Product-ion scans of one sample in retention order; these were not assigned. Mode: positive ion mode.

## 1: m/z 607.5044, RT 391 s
57.0735 126 | 71.0910 60 | 131.0833 146 | 135.1180 111 | 145.0997 153 | 149.1346 316 | 161.1320 212 | 173.1329 63 | 187.1458 65 | 209.1317 104 | 211.1433 69 | 261.2614 154 | 279.2701 2698 | 607.5074 10000

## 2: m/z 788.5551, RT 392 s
184.0732 4134 | 185.0773 961 | 186.0790 1025 | 187.0791 272 | 364.2611 723 | 385.2744 2006 | 478.3272 658 | 570.5231 1566 | 580.5407 839 | 603.5330 273 | 605.4855 377 | 607.5108 712 | 625.5215 292 | 647.5051 520 | 694.5157 2859 | 729.4853 2080 | 745.4871 352 | 748.5286 5991 | 753.5855 10000 | 753.6655 428 | 772.5280 365 | 786.1038 250

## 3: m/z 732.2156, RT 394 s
184.0736 10000 | 185.0764 831

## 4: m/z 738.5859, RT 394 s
184.0736 4412 | 185.0775 1088 | 186.0787 891 | 187.0792 169 | 731.6043 2184 | 732.6115 6968 | 738.5821 10000

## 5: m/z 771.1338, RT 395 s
184.0734 2600 | 185.0768 604 | 186.0773 285 | 551.5040 612 | 573.4858 1169 | 697.4771 1814 | 756.5505 10000

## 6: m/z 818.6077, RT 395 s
184.0741 2472 | 760.5851 7656 | 812.6089 1035 | 818.6068 10000

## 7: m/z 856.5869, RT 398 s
184.0744 4636 | 673.5178 416 | 797.5108 477 | 834.6011 10000 | 856.5831 3025

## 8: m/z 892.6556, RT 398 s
184.0736 1014 | 673.5179 1281 | 797.5135 1334 | 798.6030 334 | 834.5996 10000 | 856.5792 8042 | 892.6534 402

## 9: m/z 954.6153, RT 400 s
184.0729 1002 | 760.5850 10000 | 774.5725 239 | 845.6540 543 | 954.6151 2612

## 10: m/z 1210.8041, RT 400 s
184.0729 655 | 259.1696 412 | 760.5857 10000 | 954.6151 1820 | 1210.8127 3940

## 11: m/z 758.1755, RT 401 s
184.0732 8185 | 361.2744 3471 | 364.2630 1799 | 484.2823 280 | 583.5109 1161 | 724.5281 10000 | 756.1729 235

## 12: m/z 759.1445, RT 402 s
184.0734 10000 | 185.0763 493 | 361.2746 257 | 583.5098 336 | 724.5309 2192 | 757.6225 912

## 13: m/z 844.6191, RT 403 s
184.0735 2489 | 786.6005 10000 | 794.6053 4451

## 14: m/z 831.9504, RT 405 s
184.0727 1460 | 186.0768 238 | 522.3597 201 | 627.5407 383 | 633.5458 731 | 649.5250 250 | 757.5233 543 | 758.5712 684 | 786.5989 2920 | 810.5908 236 | 811.6060 319 | 816.6106 10000

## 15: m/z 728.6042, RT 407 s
264.2675 1151 | 282.2800 227 | 530.5300 439 | 548.5373 1052 | 577.5166 10000 | 710.5898 3088 | 718.5383 4502 | 728.5978 803

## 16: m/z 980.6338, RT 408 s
184.0721 1658 | 786.5994 10000 | 810.6030 350 | 820.6177 735 | 860.6133 5352 | 980.6260 2485

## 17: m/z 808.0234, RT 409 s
184.0733 4521 | 185.0764 294 | 603.5450 644 | 604.5380 6118 | 745.6203 10000 | 749.5035 325 | 786.5651 276 | 786.6011 1375 | 787.6061 1614 | 788.6154 310

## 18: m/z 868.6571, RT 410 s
184.0733 2986 | 185.0766 315 | 810.6001 10000 | 811.6023 3376 | 812.6067 909 | 868.6529 1539

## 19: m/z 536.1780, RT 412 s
147.0652 1115 | 149.0443 1012 | 221.0841 599 | 223.0636 448 | 225.0424 382 | 239.0951 530 | 265.0203 289 | 281.0509 6233 | 283.0297 401 | 297.0836 250 | 299.0616 10000 | 326.9648 872 | 341.0175 708 | 344.9766 1736 | 359.0278 1211 | 415.0358 3888 | 503.1066 5576 | 519.1384 4497

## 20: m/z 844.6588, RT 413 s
184.0732 1166 | 748.5838 370 | 786.5997 10000 | 844.6535 1671

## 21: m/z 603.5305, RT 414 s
165.0931 249 | 429.3719 3101 | 579.5344 10000 | 603.5345 2800

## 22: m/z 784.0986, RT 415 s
184.0740 3250 | 603.5353 467 | 744.5577 232 | 774.5999 10000

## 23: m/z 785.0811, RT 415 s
184.0735 3882 | 603.5366 515 | 744.5501 300 | 774.5988 10000 | 783.5743 1643

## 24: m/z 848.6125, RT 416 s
184.0738 3276 | 789.4820 206 | 790.6155 241 | 836.6165 10000 | 848.6164 7954

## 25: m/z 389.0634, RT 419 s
116.9684 1049 | 195.0361 10000 | 369.3521 312 | 371.0545 1971 | 389.0647 523

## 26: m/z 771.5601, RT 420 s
184.0730 3989 | 185.0755 231 | 195.0358 1676 | 237.0828 2000 | 371.0547 357 | 431.1091 224 | 431.3795 1409 | 628.5424 538 | 629.5475 1041 | 630.5506 10000

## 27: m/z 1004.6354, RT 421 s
184.0730 1522 | 630.5557 250 | 771.5975 223 | 771.6334 331 | 810.6000 9297 | 862.6318 10000 | 1004.6298 2817

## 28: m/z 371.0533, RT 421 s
116.9670 426 | 195.0359 10000 | 237.0833 2487 | 268.9493 290 | 311.0005 318 | 329.0058 994 | 371.0539 2576

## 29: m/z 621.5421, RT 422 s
182.8386 61 | 184.8575 89 | 195.0359 2129 | 237.0807 446 | 245.2216 184 | 252.9597 109 | 253.2537 80 | 268.9547 123 | 271.2052 100 | 281.2456 81 | 299.2610 170 | 310.9930 190 | 311.0093 90 | 329.0063 438 | 353.0412 103 | 371.0546 1737 | 371.2494 75 | 453.1154 153 | 509.1965 185 | 565.2352 74 | 619.5813 272 | 621.5455 10000

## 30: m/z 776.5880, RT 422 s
184.0732 5208 | 185.0754 1361 | 186.0779 492 | 307.3062 260 | 371.0569 412 | 385.2736 4830 | 387.2893 2241 | 390.2766 1123 | 392.2931 1906 | 508.2835 360 | 582.5386 521 | 621.3077 486 | 621.5436 10000 | 635.5357 1721 | 697.6097 2309 | 774.1011 208

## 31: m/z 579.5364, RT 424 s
252.2687 964 | 264.2692 10000 | 282.2798 1233 | 516.5161 438 | 534.5237 2158 | 579.5334 3916

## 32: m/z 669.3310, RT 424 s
252.2704 313 | 253.2505 202 | 264.2686 6240 | 282.2807 669 | 516.5139 403 | 534.5201 2007 | 579.5307 10000 | 669.3299 2883

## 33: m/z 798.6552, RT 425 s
184.0734 3738 | 746.6077 10000

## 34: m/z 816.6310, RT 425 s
184.0738 10000 | 185.0768 358 | 186.0786 308 | 524.3706 282 | 757.5157 470 | 812.6162 9834 | 816.6204 7148

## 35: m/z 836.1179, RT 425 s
184.0735 10000 | 652.5341 614 | 757.5150 529 | 776.5273 604 | 812.6183 2535 | 816.6218 4498 | 833.9756 471

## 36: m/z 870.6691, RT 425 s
184.0732 3472 | 776.5355 222 | 812.6165 10000 | 835.6016 1226 | 836.6167 9243 | 870.6691 2316

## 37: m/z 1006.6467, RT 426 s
184.0730 853 | 812.6163 10000 | 836.6161 1392 | 870.6698 515 | 1006.6461 2312

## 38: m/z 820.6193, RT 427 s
184.0736 2874 | 759.5521 119 | 759.6373 2935 | 762.6011 5938 | 820.6250 10000

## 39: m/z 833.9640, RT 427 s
184.0740 1919 | 639.5315 328 | 762.6024 503 | 763.5291 453 | 764.6085 795 | 820.6205 594 | 822.6340 10000

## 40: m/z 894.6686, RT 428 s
184.0735 1007 | 675.5325 1510 | 799.5223 1677 | 800.6186 410 | 836.6172 10000 | 858.5985 6011 | 894.6707 2161

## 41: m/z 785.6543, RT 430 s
146.9817 574 | 184.0738 10000 | 579.5341 219 | 580.5364 1348 | 601.5166 484 | 602.5205 2757 | 725.5100 502 | 726.5124 5183 | 767.6420 458 | 772.6202 2413 | 783.1365 755

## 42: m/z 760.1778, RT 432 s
184.0732 1437 | 253.2525 218 | 296.2964 206 | 579.5347 10000 | 720.5538 651

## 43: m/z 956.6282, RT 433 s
184.0729 1056 | 748.5629 249 | 762.6005 10000 | 784.5828 1417 | 807.5779 936 | 807.6306 1082 | 956.6293 3428

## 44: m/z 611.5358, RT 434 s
147.1172 583 | 159.0818 658 | 205.0430 687 | 215.1439 1542 | 223.0523 5322 | 225.0673 466 | 241.0632 1133 | 243.1758 795 | 271.2070 2859 | 279.1159 10000 | 287.0224 516 | 297.1268 1738 | 305.0338 637 | 335.1791 1763 | 343.0882 1461 | 361.0997 923 | 381.0692 460 | 417.1615 616 | 437.1301 539 | 493.1906 758 | 605.3167 8057 | 611.5382 1876

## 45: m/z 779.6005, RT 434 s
361.2740 367 | 387.2913 275 | 418.3092 289 | 579.5324 375 | 580.5379 298 | 637.5569 8956 | 638.5594 10000 | 721.5608 217

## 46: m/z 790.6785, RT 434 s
184.0735 10000 | 185.0763 3253 | 186.0781 1539 | 788.1284 915 | 788.6171 633

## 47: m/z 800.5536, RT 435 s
184.0733 4701 | 788.6188 416 | 789.6187 480 | 790.6252 586 | 796.6224 10000

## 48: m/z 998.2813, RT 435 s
184.0732 811 | 371.1005 208 | 605.5493 441 | 616.1791 742 | 627.5323 1263 | 751.5242 1511 | 810.2078 277 | 810.6013 10000 | 998.2919 921

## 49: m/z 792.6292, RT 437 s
184.0733 2340 | 185.0760 547 | 186.0769 427 | 773.6255 153 | 786.6069 4846 | 787.6064 480 | 792.6284 10000

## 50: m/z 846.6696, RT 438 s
184.0733 1783 | 788.6164 10000 | 838.6325 2062 | 846.6671 2140

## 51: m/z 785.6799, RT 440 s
184.0733 10000 | 602.5223 269 | 613.5555 6028 | 726.5126 557 | 754.5753 3569 | 767.6446 522 | 783.1685 311

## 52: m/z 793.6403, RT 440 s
184.0732 2715 | 726.5137 212 | 785.5745 1450 | 785.6516 10000

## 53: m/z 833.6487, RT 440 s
184.0729 344 | 605.5499 204 | 616.1766 136 | 617.1799 576 | 627.5322 518 | 650.5233 239 | 650.5824 1057 | 751.5272 567 | 774.5153 275 | 774.5760 1793 | 810.6005 3928 | 811.2096 290 | 811.6061 429 | 833.6486 10000

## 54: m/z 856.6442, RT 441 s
184.0717 568 | 650.5194 361 | 650.5830 2097 | 673.5171 218 | 774.5750 3057 | 810.5970 703 | 833.5779 1309 | 833.6494 10000

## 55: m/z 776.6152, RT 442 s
184.0731 3977 | 185.0764 281 | 576.5732 289 | 605.5509 1307 | 615.5639 746 | 730.5772 232 | 733.5126 294 | 738.6208 783 | 746.5748 1064 | 756.5809 803 | 761.5889 10000 | 776.6154 9854

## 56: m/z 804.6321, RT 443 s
184.0728 1121 | 361.2722 176 | 444.3250 94 | 605.5516 226 | 615.5677 104 | 621.4871 164 | 663.5669 133 | 733.5121 168 | 738.6220 131 | 745.4852 151 | 746.5701 203 | 756.5814 177 | 761.5912 1835 | 776.5549 377 | 776.6160 3027 | 802.0844 83 | 804.6307 10000

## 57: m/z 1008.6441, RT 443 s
184.0737 2595 | 814.6336 10000

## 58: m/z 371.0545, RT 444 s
116.9686 767 | 195.0365 10000 | 268.9495 375 | 310.9967 533 | 329.0072 1107 | 353.0446 375 | 371.0547 4592

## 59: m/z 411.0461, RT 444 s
195.0365 1643 | 217.0185 10000 | 268.9507 206 | 310.9966 219 | 329.0083 393 | 371.0547 1715 | 411.0473 1332

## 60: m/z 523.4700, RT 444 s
195.0353 471 | 217.0180 10000 | 329.0080 382 | 371.0539 848 | 411.0484 1504 | 523.4745 1483

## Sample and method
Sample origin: Mus musculus
Material: plasma
Time: 10.3 months of age
Method: QTOF positive mode
Treatment: western diet (maternal)
Title: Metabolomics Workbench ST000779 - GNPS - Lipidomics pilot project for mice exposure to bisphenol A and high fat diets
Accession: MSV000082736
